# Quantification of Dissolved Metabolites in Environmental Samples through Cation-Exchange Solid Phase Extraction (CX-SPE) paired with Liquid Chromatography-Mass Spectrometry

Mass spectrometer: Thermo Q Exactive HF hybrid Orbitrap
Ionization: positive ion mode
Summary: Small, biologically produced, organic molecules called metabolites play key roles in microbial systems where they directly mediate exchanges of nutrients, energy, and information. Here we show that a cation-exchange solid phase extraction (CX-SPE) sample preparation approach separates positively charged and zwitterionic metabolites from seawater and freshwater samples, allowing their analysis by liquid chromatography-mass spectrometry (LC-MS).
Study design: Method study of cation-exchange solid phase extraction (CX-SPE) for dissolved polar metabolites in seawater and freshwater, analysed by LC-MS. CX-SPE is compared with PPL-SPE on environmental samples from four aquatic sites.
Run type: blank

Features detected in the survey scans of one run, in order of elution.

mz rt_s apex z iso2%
107.086 2 1.1e5 - -
97.101 2 8.6e4 - -
111.117 2 6.0e4 - -
227.756 3 1.2e5 - -
142.000 3 1.2e5 - -
109.101 3 1.2e5 - -
125.006 3 1.2e5 - -
235.169 3 1.1e5 - -
217.083 3 1.1e5 - -
214.321 3 1.0e5 - -
159.138 3 7.4e4 - -
186.185 3 6.7e4 - -
184.006 3 6.6e4 - -
85.102 3 6.2e4 - -
163.039 3 5.5e4 - -
137.132 3 5.2e4 - -
134.071 6 9.4e4 - -
164.118 6 7.9e4 - -
156.077 6 7.4e4 - -
117.102 7 1.2e5 - -
152.082 7 1.2e5 - -
110.060 7 1.2e5 - -
102.067 7 1.1e5 - -
116.071 7 1.1e5 - -
122.060 7 7.1e4 - -
116.082 7 6.5e4 - -
431.384 8 9.6e4 - -
316.175 8 4.6e4 - -
284.197 9 1.2e5 - -
380.173 9 1.1e5 - -
336.147 9 9.0e4 - -
256.132 9 7.7e4 - -
394.189 9 6.1e4 - -
398.265 9 5.3e4 - -
294.009 9 2.8e4 - -
121.029 9 2.5e4 - -
533.350 10 6.6e4 - -
371.229 10 3.4e4 - -
334.002 10 3.2e4 - -
126.077 10 3.2e4 - -
